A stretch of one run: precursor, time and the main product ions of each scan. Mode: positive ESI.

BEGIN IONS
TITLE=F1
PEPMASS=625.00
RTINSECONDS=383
91.054 6
105.070 6
109.011 7
114.091 9
121.028 7
124.022 10
131.085 7
149.023 21
149.095 7
150.128 11
151.032 100
152.035 7
207.065 6
207.105 6
221.120 7
222.128 31
223.132 7
224.143 6
233.111 19
236.143 35
237.146 9
239.211 15
240.174 10
244.205 6
252.174 15
254.190 29
256.205 8
258.221 27
266.191 18
268.203 15
270.221 25
272.236 10
287.125 13
314.247 6
395.073 7
607.328 7
END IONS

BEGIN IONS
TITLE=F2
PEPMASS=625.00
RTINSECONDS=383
91.054 9
105.070 8
114.092 13
115.054 8
119.085 7
124.022 9
128.063 7
131.085 10
149.023 13
149.096 9
150.128 8
151.032 100
207.104 8
221.120 13
222.128 46
223.132 11
224.141 7
233.112 20
236.143 62
237.146 14
238.157 8
239.212 29
240.174 12
244.205 7
252.174 20
254.190 40
255.193 8
256.205 9
258.221 38
259.225 7
266.190 26
268.204 18
270.221 34
272.237 12
287.125 15
607.328 12
END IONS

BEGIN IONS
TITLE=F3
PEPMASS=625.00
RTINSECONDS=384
91.054 12
105.070 10
114.092 17
115.054 11
119.085 9
121.101 8
128.062 9
131.085 12
149.096 13
151.033 72
207.103 10
221.120 19
222.128 53
223.132 11
224.142 9
233.112 15
236.143 100
237.146 21
238.157 10
239.212 33
240.174 14
247.167 9
252.175 27
254.190 48
255.193 9
256.205 11
258.221 47
259.225 9
266.191 33
268.205 20
270.221 48
271.225 10
272.236 18
287.125 11
387.213 14
607.329 13
END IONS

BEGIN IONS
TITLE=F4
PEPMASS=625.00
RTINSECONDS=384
91.054 11
105.070 10
114.092 16
115.054 10
119.086 9
121.100 9
128.063 9
131.085 11
149.096 12
151.033 33
221.120 19
222.127 38
223.133 8
236.144 100
237.145 22
238.156 11
239.212 20
240.174 11
242.190 8
247.167 14
252.174 30
254.190 45
255.193 9
256.205 10
258.222 46
259.225 8
265.109 9
266.190 29
268.206 17
270.221 45
272.237 30
387.214 19
441.208 20
455.223 10
493.170 12
607.329 8
END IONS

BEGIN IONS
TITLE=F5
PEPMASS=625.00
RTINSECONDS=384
91.054 11
105.070 10
114.092 16
115.054 10
119.085 9
128.064 10
131.085 11
149.096 13
151.033 12
210.148 9
221.120 20
222.127 27
236.143 100
237.145 22
238.157 11
239.212 10
240.173 11
247.167 15
252.175 34
254.190 47
255.193 9
256.205 11
258.222 48
259.224 8
265.113 14
266.190 28
268.205 15
270.221 46
271.224 8
272.237 51
273.240 10
387.214 23
441.208 39
442.212 8
455.224 11
493.168 19
END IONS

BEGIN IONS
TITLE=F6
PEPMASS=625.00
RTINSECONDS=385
91.054 14
105.070 11
114.091 20
115.054 13
119.086 11
121.101 11
128.063 13
131.085 15
149.096 15
210.148 14
221.121 21
222.127 22
236.143 100
237.143 24
238.158 14
240.172 17
242.189 11
247.167 14
252.175 43
254.190 55
255.193 11
256.205 14
258.222 57
259.224 12
265.109 16
266.190 38
268.205 18
270.221 59
271.224 11
272.237 91
273.240 17
282.221 9
387.213 20
441.208 56
442.212 11
493.168 27
END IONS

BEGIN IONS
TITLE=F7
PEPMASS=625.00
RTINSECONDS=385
91.054 13
105.070 12
114.091 18
115.054 11
119.085 10
121.101 9
128.063 11
131.086 14
149.096 17
210.148 11
221.121 15
222.128 16
236.144 69
237.147 13
238.157 14
240.169 21
242.190 11
252.175 37
254.190 48
255.194 10
256.205 14
258.221 55
259.225 10
265.114 21
266.190 38
268.206 16
270.221 57
271.225 11
272.237 100
273.240 20
282.220 10
310.203 8
387.213 11
441.209 45
442.213 9
493.168 26
END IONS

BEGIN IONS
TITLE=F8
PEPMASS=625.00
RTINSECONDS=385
91.054 12
105.070 13
114.091 20
115.054 13
119.086 12
121.101 11
128.063 14
131.085 16
145.100 11
149.096 18
165.092 10
221.119 9
222.127 10
224.163 15
236.144 52
238.158 16
240.168 27
242.189 11
252.174 31
254.190 52
255.193 10
256.205 18
258.221 60
259.224 11
265.111 19
266.190 44
268.205 18
270.221 60
271.224 11
272.237 100
273.240 20
280.205 10
282.219 12
310.201 10
441.209 29
493.168 22
END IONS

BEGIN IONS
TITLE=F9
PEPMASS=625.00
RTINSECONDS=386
91.054 18
105.070 16
114.092 25
115.054 15
119.086 15
121.100 13
128.063 14
131.085 22
145.100 14
149.096 22
165.090 16
223.134 12
224.163 33
236.144 42
238.157 14
240.167 42
242.190 12
252.174 34
254.190 64
255.193 12
256.205 23
258.221 78
259.224 15
264.165 12
265.110 17
266.190 64
268.205 23
270.221 76
271.225 15
272.237 100
273.239 20
280.205 13
282.220 17
441.209 16
444.198 22
493.167 21
END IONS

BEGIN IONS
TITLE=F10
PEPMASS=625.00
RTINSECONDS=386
91.054 23
105.070 21
114.091 30
115.055 21
119.086 20
121.101 18
128.063 18
131.085 28
145.100 17
149.096 28
165.091 17
210.127 17
224.163 57
236.144 33
238.159 17
240.168 55
252.174 42
254.190 81
256.205 26
258.221 100
259.225 17
264.163 20
266.191 91
267.194 16
268.204 32
270.221 93
271.224 16
272.237 90
273.239 18
282.219 19
421.218 19
422.217 20
435.199 17
444.198 74
445.202 19
493.167 18
END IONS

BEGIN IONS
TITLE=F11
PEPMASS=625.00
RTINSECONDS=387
91.054 19
105.070 19
114.092 26
115.054 16
119.086 15
121.101 15
128.061 13
131.085 23
145.101 14
149.096 24
210.128 16
224.162 41
236.144 20
238.158 13
240.171 47
252.174 34
254.190 67
255.195 14
256.205 24
258.221 86
259.224 15
264.163 16
266.191 73
267.193 14
268.204 30
270.221 74
271.224 13
272.237 47
273.239 12
280.205 13
282.220 17
421.220 18
422.218 23
435.198 15
444.198 100
445.202 24
END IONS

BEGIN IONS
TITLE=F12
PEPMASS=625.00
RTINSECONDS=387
91.054 18
93.070 12
105.070 18
114.091 26
115.054 15
119.085 15
121.101 14
128.063 12
131.085 19
145.100 12
149.096 23
210.125 11
224.162 27
236.144 14
240.173 44
252.174 34
254.190 60
255.193 11
256.205 22
258.221 81
259.225 14
264.164 13
266.190 65
267.193 13
268.204 31
270.221 72
271.224 13
272.236 34
280.204 15
282.220 15
362.252 13
421.218 14
422.218 27
435.199 13
444.198 100
445.203 26
END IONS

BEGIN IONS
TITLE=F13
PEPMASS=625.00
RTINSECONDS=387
91.054 22
93.070 13
105.070 22
114.091 29
115.054 18
119.085 17
121.065 16
121.100 16
128.063 16
131.085 22
149.096 26
210.129 18
224.162 24
236.142 17
238.157 14
240.173 48
242.190 13
252.174 46
254.190 73
255.193 15
256.205 27
258.222 100
259.224 18
266.191 71
268.205 44
270.221 89
271.225 18
272.237 35
280.205 20
282.221 17
291.157 13
362.251 14
421.217 12
422.218 21
444.199 89
445.202 21
END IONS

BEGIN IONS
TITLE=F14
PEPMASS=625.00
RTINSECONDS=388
91.054 21
93.070 12
105.070 19
114.091 28
115.054 16
119.086 17
121.065 14
121.101 16
128.062 16
131.085 21
145.100 12
149.096 22
210.129 17
224.143 12
236.144 19
238.157 15
240.173 41
242.190 16
250.158 12
252.175 43
254.190 80
255.193 15
256.205 25
258.222 100
259.225 19
266.191 66
268.205 52
270.221 92
271.224 17
272.236 32
280.204 21
282.221 18
291.155 16
422.217 13
444.198 46
445.203 12
END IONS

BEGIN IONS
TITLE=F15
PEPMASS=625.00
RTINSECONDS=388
91.054 21
93.070 13
105.070 17
114.091 28
115.054 17
119.085 17
121.065 13
121.101 16
128.063 16
131.085 23
149.096 24
210.126 12
224.144 15
236.144 20
238.158 18
240.173 36
242.190 16
250.159 15
252.174 42
254.190 92
255.194 20
256.205 24
258.221 100
259.224 19
266.190 64
267.194 12
268.205 60
270.221 99
271.225 17
272.236 33
280.205 21
282.220 18
291.156 20
444.199 19
493.169 13
502.205 14
END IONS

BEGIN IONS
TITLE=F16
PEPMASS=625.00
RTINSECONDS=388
91.054 20
105.070 18
114.091 25
115.054 15
119.085 17
121.101 15
128.062 15
131.085 21
145.101 13
149.096 25
184.132 15
188.143 13
210.129 17
224.144 17
234.127 15
236.143 16
238.158 17
240.173 28
242.190 15
250.158 16
252.174 37
254.190 100
255.193 20
256.204 23
258.221 97
259.224 18
266.190 65
267.192 13
268.205 61
270.221 99
271.224 18
272.237 31
280.204 21
282.220 18
291.156 21
502.206 13
END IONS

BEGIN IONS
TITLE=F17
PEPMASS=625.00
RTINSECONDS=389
91.054 20
93.070 13
105.070 18
114.091 25
115.054 17
119.086 17
121.101 15
128.063 17
129.069 13
131.085 23
149.096 24
184.133 17
188.144 16
224.143 16
234.127 24
238.158 17
240.173 24
242.190 15
250.159 17
252.174 35
254.190 96
255.193 21
256.205 21
258.222 94
259.224 17
266.191 69
267.193 14
268.206 61
270.221 100
271.225 19
272.237 31
280.205 17
282.221 19
291.157 24
329.136 14
376.211 14
END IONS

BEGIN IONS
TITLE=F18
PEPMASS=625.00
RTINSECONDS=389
91.054 25
105.070 18
114.091 25
115.054 21
119.086 17
121.101 14
128.062 20
129.069 15
131.085 22
145.100 14
149.096 24
188.143 16
224.143 17
234.128 37
238.158 15
240.173 21
250.159 16
252.174 29
254.190 100
255.192 20
256.204 20
258.221 89
259.225 17
260.147 13
266.191 68
267.193 15
268.205 56
270.221 100
271.224 19
272.237 34
280.205 17
282.221 18
284.235 13
291.157 22
329.136 34
376.211 14
END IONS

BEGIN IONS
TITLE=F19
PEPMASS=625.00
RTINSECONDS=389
91.054 29
105.070 24
114.091 27
115.054 24
119.086 17
121.101 16
128.062 25
129.069 21
131.085 23
141.070 15
145.100 16
149.096 24
224.144 17
234.128 41
238.158 17
240.174 23
242.189 14
252.174 28
254.190 100
255.193 21
256.204 20
258.221 89
259.225 17
260.146 18
266.191 71
268.206 52
270.221 99
271.224 18
272.237 38
280.204 15
282.222 19
284.235 18
291.156 21
329.136 67
376.213 14
455.225 21
END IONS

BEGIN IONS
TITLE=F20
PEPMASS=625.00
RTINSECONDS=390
91.054 32
105.070 24
114.091 24
115.054 30
119.086 17
121.065 17
128.062 31
129.069 21
131.084 24
141.070 18
145.100 16
149.095 22
152.062 17
155.084 17
224.144 18
234.127 36
238.155 15
240.173 25
252.173 31
254.190 96
255.193 21
256.205 21
258.221 84
266.190 63
268.205 45
270.221 96
271.224 17
272.237 38
280.205 17
282.222 19
284.237 21
291.155 15
329.135 100
330.139 18
370.199 16
455.224 34
END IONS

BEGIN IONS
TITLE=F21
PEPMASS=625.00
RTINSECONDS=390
91.054 27
105.034 12
105.070 21
114.092 18
115.054 25
119.086 13
121.065 20
128.062 27
129.069 17
131.085 20
141.070 16
149.096 18
152.062 14
155.085 15
234.128 23
238.151 14
240.174 23
252.174 31
254.190 67
255.193 14
256.205 17
258.221 61
266.191 48
268.204 30
270.221 75
271.224 14
272.237 34
280.205 15
282.220 14
284.237 17
320.221 23
329.136 100
330.140 18
348.216 27
370.198 28
455.224 30
END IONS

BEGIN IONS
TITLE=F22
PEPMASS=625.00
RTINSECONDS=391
91.054 25
105.034 13
105.070 18
114.091 16
115.054 22
119.085 13
121.065 25
128.062 20
129.069 13
131.085 19
141.069 12
149.096 16
152.062 12
155.085 14
238.146 13
240.174 20
252.174 29
254.190 53
256.205 15
258.221 52
265.107 12
266.191 42
268.204 26
270.221 68
271.225 12
272.237 32
280.205 13
282.220 13
284.236 15
320.221 30
329.136 100
330.140 18
348.216 37
370.198 37
455.225 21
461.142 13
END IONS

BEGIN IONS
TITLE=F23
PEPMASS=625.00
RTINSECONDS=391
91.054 25
105.033 14
105.070 15
114.091 16
115.054 20
121.065 26
128.062 20
129.069 11
131.085 16
141.070 12
149.096 15
152.062 12
155.085 14
238.146 14
240.174 19
252.175 27
254.190 51
256.205 16
258.221 48
265.107 13
266.191 43
268.204 20
270.221 66
271.224 12
272.237 31
280.205 14
282.219 13
284.236 13
291.156 12
313.105 18
320.222 32
329.135 100
330.139 17
348.216 39
370.198 39
461.141 14
END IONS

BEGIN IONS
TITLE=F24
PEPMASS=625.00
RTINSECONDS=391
91.054 23
105.034 15
105.070 14
114.091 16
115.054 18
119.085 11
121.065 23
128.062 18
131.085 16
149.096 17
152.063 11
155.085 10
238.148 13
240.174 19
252.174 25
254.190 56
255.193 12
256.204 19
258.222 50
265.108 13
266.190 48
268.205 22
270.221 70
271.224 13
272.237 29
280.205 24
282.219 15
284.235 12
291.156 15
313.105 25
320.221 28
329.135 100
330.139 18
348.216 32
370.199 32
461.141 13
END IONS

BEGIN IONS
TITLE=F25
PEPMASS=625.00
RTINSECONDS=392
91.054 26
105.034 21
105.070 16
114.092 24
115.054 21
121.065 20
128.062 19
131.085 18
149.095 20
224.143 14
236.145 16
240.175 23
252.174 29
254.190 78
255.193 15
256.205 28
258.221 64
265.108 17
266.191 64
267.194 13
268.205 30
270.221 84
271.225 16
272.237 36
280.205 69
281.209 15
282.220 21
284.236 15
291.155 18
313.104 37
320.221 21
329.136 100
330.140 18
348.216 25
370.198 24
461.142 17
END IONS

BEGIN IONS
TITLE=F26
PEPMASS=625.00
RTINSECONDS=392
91.054 16
105.034 11
105.070 9
114.091 15
115.054 13
121.065 10
121.101 9
128.063 11
131.085 12
149.023 9
149.096 14
207.065 10
222.127 9
224.143 12
236.145 14
240.175 15
252.174 20
254.190 52
255.193 11
256.205 21
258.221 48
259.225 9
265.108 14
266.191 41
268.206 24
270.221 56
271.224 11
272.236 26
280.205 100
281.209 24
282.218 16
284.236 12
291.156 12
313.104 21
329.135 41
461.141 14
END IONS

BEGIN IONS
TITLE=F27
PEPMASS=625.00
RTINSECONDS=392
91.054 9
105.070 5
114.091 11
115.054 6
121.101 5
128.062 5
131.085 7
149.024 8
149.096 8
207.065 9
208.111 6
210.129 6
222.127 6
224.142 8
236.144 11
240.175 11
252.174 15
254.190 32
255.193 7
256.205 14
258.221 30
259.224 5
265.108 12
266.191 24
268.206 16
270.221 35
271.224 7
272.237 17
280.206 100
281.209 22
282.217 12
284.236 8
291.155 6
313.105 9
329.136 14
461.141 15
END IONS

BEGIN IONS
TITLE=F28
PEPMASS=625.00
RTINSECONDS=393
91.054 7
105.070 5
114.091 11
115.054 6
119.085 5
121.101 5
128.062 5
131.085 7
149.024 9
149.095 8
207.065 11
208.112 7
210.128 5
222.128 6
224.144 9
236.143 10
240.175 12
252.174 19
254.190 29
255.193 6
256.205 12
258.221 28
259.225 5
265.108 15
266.191 22
268.206 18
270.221 33
271.224 7
272.236 17
280.206 100
281.209 21
282.217 12
284.236 8
313.105 5
329.136 6
461.141 20
END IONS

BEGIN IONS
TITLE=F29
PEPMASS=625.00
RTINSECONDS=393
91.055 9
105.070 7
114.091 15
115.055 7
119.086 7
131.085 9
149.023 12
149.096 10
207.066 16
208.112 7
210.127 7
222.128 6
224.142 9
236.143 10
240.175 14
252.174 28
254.190 38
255.193 8
256.206 16
258.222 33
262.178 8
265.108 21
266.191 28
268.206 29
270.221 43
271.225 8
272.237 21
278.189 7
280.206 100
281.209 20
282.218 15
284.235 10
308.222 7
461.141 32
462.146 6
479.225 8
END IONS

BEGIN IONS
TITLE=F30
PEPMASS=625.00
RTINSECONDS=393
91.054 14
105.070 13
114.091 24
115.054 12
131.085 17
149.023 19
149.096 18
207.065 24
210.129 13
224.143 11
226.180 16
236.143 13
240.175 19
248.143 12
252.174 41
254.190 60
255.193 12
256.205 22
258.221 49
262.179 13
265.108 36
266.191 48
268.206 53
270.221 67
271.225 12
272.237 34
280.206 100
281.209 20
282.218 21
284.236 17
308.222 35
461.141 58
462.146 13
465.244 12
472.341 13
479.225 15
END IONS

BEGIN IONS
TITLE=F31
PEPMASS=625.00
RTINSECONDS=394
91.054 22
105.070 22
114.091 40
115.054 17
119.086 17
128.064 17
131.084 26
146.097 19
149.023 24
149.096 31
207.066 33
226.179 56
240.174 20
242.190 20
248.144 20
252.174 51
254.190 82
255.193 18
256.205 28
258.221 69
265.108 56
266.191 79
268.205 88
269.209 17
270.221 97
271.224 18
272.237 53
280.205 85
282.220 28
284.236 29
308.222 100
309.225 17
461.141 83
465.245 20
472.341 35
479.226 19
END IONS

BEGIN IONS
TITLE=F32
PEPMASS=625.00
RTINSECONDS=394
91.054 16
105.070 16
114.091 28
115.054 15
119.085 14
121.101 13
131.084 20
146.097 13
149.023 15
149.096 22
207.065 23
226.180 66
240.174 13
242.190 17
248.144 17
252.174 32
254.190 57
255.193 12
256.205 19
258.222 50
265.108 36
266.191 66
268.206 66
269.209 13
270.221 69
271.225 13
272.237 43
280.205 38
282.220 22
284.236 23
308.222 100
309.225 17
376.212 13
461.141 52
465.244 14
472.341 32
END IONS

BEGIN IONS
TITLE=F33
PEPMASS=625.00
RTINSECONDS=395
91.054 16
105.070 16
114.092 27
115.054 13
119.086 14
121.101 13
128.062 12
131.085 19
149.024 15
149.096 22
207.065 22
226.180 64
242.190 16
248.144 15
252.174 28
254.190 55
255.193 12
256.206 17
258.221 46
265.108 31
266.191 68
267.192 13
268.205 61
269.209 12
270.221 63
271.224 12
272.237 44
280.205 28
282.220 27
284.236 25
308.221 100
309.225 18
376.210 13
461.141 45
472.341 33
569.124 12
END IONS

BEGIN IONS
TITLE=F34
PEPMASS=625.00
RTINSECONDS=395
91.054 19
105.070 17
114.091 37
115.054 16
119.085 18
121.101 16
128.063 13
131.085 20
149.024 20
149.096 27
207.065 30
226.180 51
242.190 19
248.144 14
252.174 33
254.190 73
255.193 13
256.205 19
258.221 54
265.108 37
266.191 85
267.193 17
268.206 69
270.221 76
271.225 14
272.237 54
280.205 30
282.221 64
283.225 13
284.236 35
308.222 100
309.225 18
373.218 16
461.141 59
472.341 30
569.125 14
END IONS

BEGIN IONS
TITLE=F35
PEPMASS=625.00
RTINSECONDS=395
91.054 13
105.070 12
114.092 27
115.054 11
119.085 11
121.101 11
131.085 12
149.023 17
149.095 16
171.108 12
207.065 22
226.179 17
236.143 10
242.190 14
252.174 23
254.190 53
255.193 10
256.205 14
258.222 37
265.108 31
266.191 56
267.194 10
268.206 40
270.221 54
271.224 10
272.237 37
280.205 21
282.221 100
283.225 23
284.236 27
308.222 44
373.217 12
376.211 9
461.141 47
472.341 14
620.424 18
END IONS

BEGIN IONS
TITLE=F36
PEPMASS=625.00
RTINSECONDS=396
91.054 8
105.070 6
114.091 15
115.054 6
119.086 6
131.085 7
149.024 9
149.096 9
171.106 8
180.080 5
207.065 12
222.128 6
236.142 7
242.190 8
252.175 15
254.190 27
255.193 6
256.205 8
258.222 19
265.108 18
266.191 30
267.194 6
268.206 20
270.221 29
272.237 20
280.205 13
282.222 100
283.225 23
284.236 15
308.222 12
373.217 7
376.212 6
461.142 30
462.145 6
620.424 18
621.428 5
END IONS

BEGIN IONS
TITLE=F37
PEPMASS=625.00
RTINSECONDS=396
91.054 6
105.070 5
114.091 12
115.054 5
119.086 5
121.101 4
128.062 4
131.085 6
149.024 6
149.096 8
171.105 7
200.164 5
207.065 9
236.144 10
242.190 7
248.163 6
252.175 15
254.190 20
256.205 5
258.222 14
265.108 16
266.191 23
267.194 4
268.206 18
270.222 22
272.237 16
280.205 9
282.222 100
283.225 22
284.235 13
308.222 4
373.219 6
461.142 24
462.146 5
620.423 15
621.427 5
END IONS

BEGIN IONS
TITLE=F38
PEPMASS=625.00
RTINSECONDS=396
91.055 7
105.070 6
114.091 13
115.055 6
119.085 7
131.085 7
137.096 6
149.023 6
149.096 9
171.105 8
200.201 6
207.066 9
217.103 6
221.120 6
236.143 21
237.145 7
242.190 7
248.162 10
252.175 24
253.178 5
254.190 20
256.205 7
258.221 16
263.128 6
265.108 15
266.191 26
268.206 21
270.221 24
272.237 20
280.205 10
282.221 100
283.225 22
284.235 13
373.218 7
461.141 24
620.423 13
END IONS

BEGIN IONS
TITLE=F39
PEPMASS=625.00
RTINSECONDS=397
91.054 12
105.070 10
109.065 11
114.091 19
115.055 9
119.085 12
131.085 10
135.081 8
137.096 15
149.095 12
200.201 11
207.066 11
217.105 13
221.120 10
236.144 45
237.147 12
248.161 13
252.174 46
253.178 9
254.190 27
256.205 10
258.221 24
263.127 12
265.108 18
266.191 37
268.206 30
270.221 36
272.237 37
280.205 14
282.221 100
283.225 22
284.235 20
328.263 10
373.218 9
461.142 30
620.424 11
END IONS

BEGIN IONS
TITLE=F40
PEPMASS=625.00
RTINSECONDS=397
81.033 18
91.054 26
93.070 17
95.049 16
105.070 19
109.065 26
114.092 33
119.085 24
125.060 19
131.085 18
135.081 17
137.096 35
149.096 23
164.144 22
217.108 28
221.121 23
236.143 95
237.147 25
252.175 84
253.178 17
254.190 50
256.206 20
258.222 40
263.128 30
265.109 27
266.191 72
268.206 55
270.221 62
272.237 73
280.206 25
282.222 100
283.225 22
284.236 35
308.221 16
328.263 55
461.141 37
END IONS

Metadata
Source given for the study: cover crops
Material: root exudate
Method: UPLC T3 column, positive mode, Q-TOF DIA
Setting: hydroponic
Dataset: CoverCrop RootExudates LCMS/MS DIA
Keywords: cover crops, root exudates
